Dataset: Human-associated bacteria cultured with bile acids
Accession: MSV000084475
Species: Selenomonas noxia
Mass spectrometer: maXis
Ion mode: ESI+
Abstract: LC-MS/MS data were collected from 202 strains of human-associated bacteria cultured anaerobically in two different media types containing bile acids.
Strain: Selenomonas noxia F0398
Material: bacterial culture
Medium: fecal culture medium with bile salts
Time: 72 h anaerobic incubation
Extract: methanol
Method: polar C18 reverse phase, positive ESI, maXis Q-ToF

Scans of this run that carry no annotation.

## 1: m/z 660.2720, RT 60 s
85.0271 | 10; 97.0277 | 18; 115.0405 | 8; 133.0460 | 8
152.0570 | 9; 200.1267 | 15; 210.1127 | 12; 228.1196 | 15
246.1337 | 100; 247.1364 | 13

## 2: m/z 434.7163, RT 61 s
86.0614 | 57; 129.1010 | 100; 136.0614 | 66; 152.0539 | 47
169.0954 | 70; 171.0741 | 46; 214.1272 | 41; 244.1321 | 66
414.1908 | 45; 427.2411 | 49

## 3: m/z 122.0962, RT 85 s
77.0398 | 25; 79.0530 | 25; 95.0480 | 8; 96.9929 | 4
103.0539 | 28; 104.0549 | 4; 105.0446 | 17; 105.0690 | 100
106.0733 | 12; 108.9564 | 4

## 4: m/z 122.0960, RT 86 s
77.0381 | 52; 79.0549 | 50; 80.0562 | 7; 91.0527 | 10
95.0500 | 11; 103.0541 | 100; 104.0559 | 13; 105.0437 | 14
105.0687 | 95; 106.0726 | 20

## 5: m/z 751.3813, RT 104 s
221.1296 | 14; 242.1195 | 16; 244.1640 | 27; 302.1997 | 15
331.0017 | 20; 380.1589 | 15; 429.2117 | 18; 433.1713 | 20
559.3528 | 14; 751.3791 | 100

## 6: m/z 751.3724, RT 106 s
84.0790 | 13; 127.0874 | 16; 225.1613 | 14; 226.1188 | 15
244.1651 | 28; 301.1857 | 34; 338.0539 | 13; 368.1379 | 13
469.2821 | 18; 751.3745 | 100

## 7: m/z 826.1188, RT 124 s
146.0576 | 4; 152.0574 | 3; 188.0717 | 38; 189.0747 | 3
205.0976 | 13; 206.0998 | 4; 280.1108 | 3; 540.0042 | 4
622.0302 | 100; 623.0364 | 11

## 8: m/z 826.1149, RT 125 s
152.0584 | 3; 188.0697 | 36; 189.0743 | 9; 205.0967 | 24
419.0356 | 4; 621.8911 | 3; 622.0284 | 100; 623.0321 | 18
624.0314 | 7; 668.3976 | 3

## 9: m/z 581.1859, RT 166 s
85.0271 | 12; 116.0693 | 11; 120.0795 | 21; 143.1165 | 10
153.0187 | 18; 197.1273 | 15; 271.0587 | 58; 273.0767 | 100
274.0791 | 16; 275.0797 | 17

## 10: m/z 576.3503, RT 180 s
86.0967 | 43; 183.1475 | 25; 211.1407 | 35; 231.1721 | 52
302.1510 | 100; 303.1549 | 24; 404.7306 | 29; 405.2282 | 37
447.7761 | 20; 461.2677 | 23

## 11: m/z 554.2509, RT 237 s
84.0432 | 5; 120.0800 | 5; 126.0212 | 6; 220.8796 | 7
500.2078 | 5; 518.2227 | 6; 536.2337 | 41; 537.2269 | 11
538.2509 | 5; 554.2453 | 100

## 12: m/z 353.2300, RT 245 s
90.9733 | 9; 105.0713 | 8; 135.0684 | 8; 149.1162 | 7
227.1374 | 8; 235.1407 | 9; 251.0902 | 8; 309.9479 | 10
335.2433 | 8; 353.2281 | 100

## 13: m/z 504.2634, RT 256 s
149.0596 | 4; 231.0191 | 5; 248.8846 | 4; 287.0596 | 5
320.1813 | 5; 486.2447 | 14; 487.9984 | 6; 495.7597 | 6
502.3103 | 6; 504.2632 | 100

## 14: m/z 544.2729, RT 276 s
80.9462 | 100; 157.0102 | 87; 197.1691 | 62; 268.1307 | 62
288.9668 | 52; 319.9194 | 57; 369.0880 | 53; 375.2023 | 58
440.0554 | 60; 476.0854 | 61

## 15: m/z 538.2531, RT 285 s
98.9863 | 8; 128.9529 | 7; 188.1313 | 7; 193.1342 | 8
258.9449 | 8; 346.9076 | 9; 383.0098 | 12; 484.9433 | 8
520.2285 | 13; 538.2479 | 100

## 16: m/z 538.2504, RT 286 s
172.0778 | 7; 194.8783 | 7; 391.9689 | 7; 394.8608 | 7
502.2474 | 18; 506.2372 | 8; 520.2354 | 18; 521.2606 | 8
522.2596 | 8; 538.2468 | 100

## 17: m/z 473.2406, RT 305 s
100.9473 | 43; 159.0704 | 31; 189.0377 | 46; 220.9904 | 31
279.1095 | 32; 336.9951 | 32; 396.3061 | 37; 397.2669 | 100
454.2877 | 54; 455.2903 | 39

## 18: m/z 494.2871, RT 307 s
82.9451 | 12; 128.9556 | 17; 164.1161 | 8; 195.9423 | 7
288.8484 | 7; 295.1025 | 11; 354.9886 | 6; 404.9892 | 8
452.2289 | 6; 494.2843 | 100

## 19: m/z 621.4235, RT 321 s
204.9739 | 21; 351.9620 | 24; 393.9719 | 22; 413.9764 | 20
455.9869 | 17; 477.0002 | 18; 477.9915 | 54; 540.0055 | 100
558.0158 | 33; 621.4253 | 33

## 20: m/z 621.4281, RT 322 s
245.9443 | 19; 247.9240 | 18; 351.9630 | 26; 395.9892 | 18
413.9688 | 24; 475.9980 | 37; 477.9869 | 91; 540.0032 | 100
540.9974 | 23; 558.0163 | 47

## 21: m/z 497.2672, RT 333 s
124.9925 | 21; 125.0930 | 9; 128.9529 | 14; 158.9642 | 11
226.9082 | 7; 238.9191 | 8; 337.1048 | 9; 437.1921 | 100
438.1984 | 10; 466.2242 | 7

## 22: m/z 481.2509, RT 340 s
128.9498 | 12; 178.0958 | 11; 219.0475 | 11; 273.0867 | 13
316.8731 | 12; 333.1353 | 15; 345.1252 | 12; 392.1601 | 12
408.1887 | 24; 435.2490 | 100

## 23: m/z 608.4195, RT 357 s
221.1533 | 6; 339.2657 | 4; 357.2795 | 100; 358.2813 | 29
412.2751 | 5; 431.2451 | 19; 449.2582 | 27; 450.2622 | 10
467.2691 | 15; 468.2699 | 5

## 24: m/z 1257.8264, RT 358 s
473.2401 | 100; 474.2450 | 28; 475.2376 | 30; 476.2411 | 6
865.5353 | 8; 866.5317 | 5; 867.5339 | 5

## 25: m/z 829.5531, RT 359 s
184.0732 | 21; 415.2845 | 7; 416.2926 | 5; 435.2477 | 4
437.1944 | 29; 437.2613 | 100; 438.1961 | 11; 438.2645 | 32
439.2744 | 8; 829.5585 | 6

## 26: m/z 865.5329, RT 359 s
80.9458 | 15; 82.9441 | 5; 184.0797 | 5; 437.2652 | 21
438.2703 | 11; 473.2403 | 100; 474.2451 | 30; 475.2410 | 30
476.2476 | 6; 823.5298 | 5

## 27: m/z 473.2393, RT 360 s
80.9479 | 100; 415.2849 | 50; 416.2797 | 12; 418.9069 | 7
431.2526 | 23; 437.2659 | 71; 438.2611 | 12; 449.2578 | 16
450.2696 | 16; 467.2756 | 12

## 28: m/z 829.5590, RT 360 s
184.0721 | 24; 415.2797 | 18; 418.3007 | 4; 437.1913 | 22
437.2661 | 100; 438.1958 | 7; 438.2655 | 31; 439.2667 | 6
455.2664 | 4; 829.5594 | 11

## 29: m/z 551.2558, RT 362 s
140.0676 | 10; 415.2787 | 17; 433.3026 | 6; 437.2643 | 100
438.2646 | 17; 452.7294 | 8; 456.2769 | 6; 469.2118 | 6
469.2721 | 6; 505.2661 | 12

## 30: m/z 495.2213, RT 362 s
80.9469 | 9; 199.1769 | 12; 289.1695 | 10; 391.9419 | 9
415.2828 | 10; 432.2422 | 14; 437.2638 | 100; 438.2643 | 25
449.2654 | 14; 483.2756 | 12

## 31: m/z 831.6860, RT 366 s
104.1059 | 7; 184.0730 | 100; 187.0774 | 8; 226.9509 | 11
352.9178 | 11; 364.8817 | 8; 540.9037 | 8; 602.2537 | 7
768.5551 | 12; 827.6534 | 9

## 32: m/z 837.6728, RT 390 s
184.0721 | 100; 226.9482 | 31; 362.9212 | 18; 654.6198 | 42
656.6002 | 45; 766.5882 | 21; 778.6121 | 43; 779.6118 | 22
780.5875 | 46; 781.5867 | 25

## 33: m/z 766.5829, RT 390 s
184.0725 | 100; 185.0798 | 9; 196.0648 | 8; 200.9541 | 13
205.1196 | 9; 226.9509 | 42; 291.1280 | 9; 295.1341 | 10
362.9237 | 12; 766.5798 | 86

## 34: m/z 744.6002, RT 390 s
128.9528 | 22; 184.0712 | 63; 200.9510 | 45; 252.2669 | 25
264.2693 | 100; 265.2615 | 17; 310.9245 | 16; 437.1960 | 15
546.5215 | 21; 605.5516 | 21

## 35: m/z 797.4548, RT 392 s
90.9763 | 10; 126.0542 | 13; 144.0670 | 15; 184.0743 | 100
186.0776 | 17; 204.0883 | 63; 226.9557 | 17; 519.5022 | 11
536.5165 | 9; 612.5701 | 11

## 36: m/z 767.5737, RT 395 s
90.9766 | 18; 158.9665 | 27; 184.0727 | 60; 185.0759 | 30
218.9208 | 14; 226.9483 | 17; 227.1025 | 11; 275.1981 | 16
357.2798 | 36; 767.5811 | 100

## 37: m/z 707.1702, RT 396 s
125.0029 | 8; 184.0740 | 22; 200.9536 | 15; 226.9499 | 13
264.2628 | 9; 282.2831 | 8; 284.9990 | 9; 296.8894 | 12
703.6706 | 8; 707.1683 | 100

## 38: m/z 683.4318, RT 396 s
90.9751 | 14; 226.0408 | 10; 226.9531 | 15; 264.2666 | 11
333.1728 | 11; 345.2346 | 13; 351.0058 | 10; 650.4317 | 16
680.6081 | 11; 683.4370 | 100

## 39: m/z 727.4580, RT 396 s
146.9834 | 13; 158.9620 | 11; 184.0722 | 63; 184.8819 | 7
211.1128 | 8; 264.2707 | 11; 282.2792 | 8; 386.8018 | 8
511.3969 | 7; 727.4622 | 100

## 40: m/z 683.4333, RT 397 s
93.0667 | 10; 96.0800 | 9; 138.0493 | 8; 234.2565 | 7
345.2439 | 18; 352.2877 | 10; 355.0726 | 9; 598.8889 | 8
680.4270 | 12; 683.4337 | 100

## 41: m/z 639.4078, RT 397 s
90.9779 | 12; 97.0987 | 6; 172.1066 | 6; 186.0738 | 7
252.2686 | 8; 264.2685 | 7; 352.8358 | 7; 505.3069 | 8
514.2776 | 7; 639.4089 | 100

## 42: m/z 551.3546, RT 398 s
168.1021 | 14; 252.2649 | 13; 264.2749 | 25; 265.2697 | 12
413.3970 | 10; 429.2262 | 15; 438.2606 | 10; 464.1640 | 11
511.4188 | 10; 551.3572 | 100

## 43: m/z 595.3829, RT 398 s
148.0442 | 10; 171.0622 | 9; 184.8922 | 14; 200.9560 | 14
320.8669 | 12; 331.1751 | 8; 346.7934 | 7; 532.3663 | 8
593.2711 | 7; 595.3805 | 100

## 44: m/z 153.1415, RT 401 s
96.0797 | 11; 97.0835 | 3; 98.0782 | 10; 122.0986 | 3
124.0961 | 2; 125.1066 | 6; 135.0254 | 3; 136.0758 | 4
153.1387 | 100

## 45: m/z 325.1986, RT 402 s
90.9732 | 13; 121.0747 | 7; 148.0868 | 7; 167.9908 | 6
187.2265 | 6; 226.0850 | 6; 269.1433 | 12; 282.2777 | 7
282.3145 | 6; 325.1979 | 100

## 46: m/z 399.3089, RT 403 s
83.0842 | 7; 111.0434 | 9; 184.0706 | 10; 189.0191 | 8
264.1837 | 9; 264.2682 | 7; 317.2832 | 7; 331.1820 | 7
343.1572 | 9; 399.3080 | 100

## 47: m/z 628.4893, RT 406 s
218.9218 | 8; 226.9504 | 15; 321.3332 | 6; 325.1285 | 7
354.3077 | 7; 374.9055 | 6; 560.5020 | 100; 561.5119 | 29
562.5095 | 14; 626.6594 | 7

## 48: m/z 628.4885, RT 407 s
158.9671 | 17; 264.2681 | 8; 285.2989 | 8; 291.1554 | 8
472.1921 | 8; 560.4214 | 9; 560.5017 | 100; 561.5075 | 55
562.5113 | 12; 626.6541 | 8

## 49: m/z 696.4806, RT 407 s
158.9742 | 8; 200.9529 | 9; 226.9513 | 14; 362.8484 | 8
553.5438 | 7; 560.5036 | 100; 561.5048 | 35; 630.6070 | 9
694.6323 | 41; 694.7077 | 7

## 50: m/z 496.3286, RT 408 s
90.9765 | 35; 158.9665 | 100; 223.0689 | 14; 226.9532 | 50
264.0551 | 14; 369.3521 | 11; 446.3249 | 11; 493.2253 | 17
493.4717 | 13; 496.3308 | 75

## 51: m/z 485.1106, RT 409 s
90.9740 | 92; 145.1028 | 98; 169.0840 | 69; 173.0541 | 100
225.0346 | 66; 228.2277 | 75; 256.2587 | 64; 321.2818 | 64
468.4124 | 74; 483.2971 | 66

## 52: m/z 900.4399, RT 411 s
90.9757 | 21; 158.9641 | 19; 226.9508 | 100; 227.9517 | 6
352.9043 | 8; 365.1994 | 7; 560.4958 | 10; 561.5078 | 13
778.6063 | 7; 839.6600 | 5

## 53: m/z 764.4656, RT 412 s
86.0936 | 10; 90.9768 | 17; 158.9643 | 41; 184.0738 | 100
185.0788 | 15; 226.9509 | 37; 354.8964 | 5; 560.5055 | 19
561.4919 | 5; 762.6024 | 10

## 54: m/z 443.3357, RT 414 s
128.9550 | 9; 183.1018 | 11; 184.8908 | 18; 235.1458 | 13
242.9239 | 9; 327.2332 | 9; 377.1902 | 8; 402.2690 | 8
441.3284 | 13; 443.3380 | 100

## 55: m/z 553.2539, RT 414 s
264.2699 | 24; 265.2759 | 6; 282.2761 | 12; 393.2513 | 5
419.1839 | 13; 437.2656 | 8; 550.3069 | 5; 550.6245 | 25
551.6280 | 7; 553.2571 | 100

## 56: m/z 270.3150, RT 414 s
102.1322 | 8; 166.1667 | 4; 186.2228 | 33; 197.0923 | 3
270.3179 | 100

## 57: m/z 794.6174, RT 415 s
184.0750 | 37; 200.9538 | 15; 226.9525 | 35; 558.5049 | 18
560.5073 | 42; 612.5717 | 12; 693.5143 | 13; 790.6855 | 14
792.6084 | 16; 794.6137 | 100

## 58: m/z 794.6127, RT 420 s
184.0775 | 4; 185.0734 | 1; 226.9493 | 1; 320.8694 | 2
479.2053 | 1; 595.4878 | 1; 612.5710 | 2; 736.5537 | 1
737.5288 | 2; 794.6124 | 100

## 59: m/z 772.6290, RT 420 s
184.0716 | 47; 226.9504 | 23; 252.2685 | 18; 264.2683 | 100
265.2713 | 21; 282.2818 | 16; 562.5598 | 8; 574.5577 | 26
575.5557 | 8; 592.5611 | 12

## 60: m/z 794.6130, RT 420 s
120.9648 | 1; 146.9850 | 1; 158.9661 | 1; 184.0718 | 6
264.2705 | 2; 376.3187 | 1; 610.5569 | 1; 726.2179 | 1
736.5665 | 2; 794.6113 | 100

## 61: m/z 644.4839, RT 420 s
264.2611 | 6; 288.1667 | 4; 510.3387 | 6; 575.4652 | 5
576.4946 | 100; 577.4945 | 59; 578.4994 | 13; 598.4809 | 6
641.3370 | 5; 642.6056 | 6

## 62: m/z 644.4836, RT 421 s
90.9764 | 4; 193.0883 | 3; 344.2477 | 4; 576.5009 | 100
577.5074 | 28; 578.5161 | 6; 598.4756 | 3; 599.4802 | 3
600.4972 | 3; 642.4108 | 4
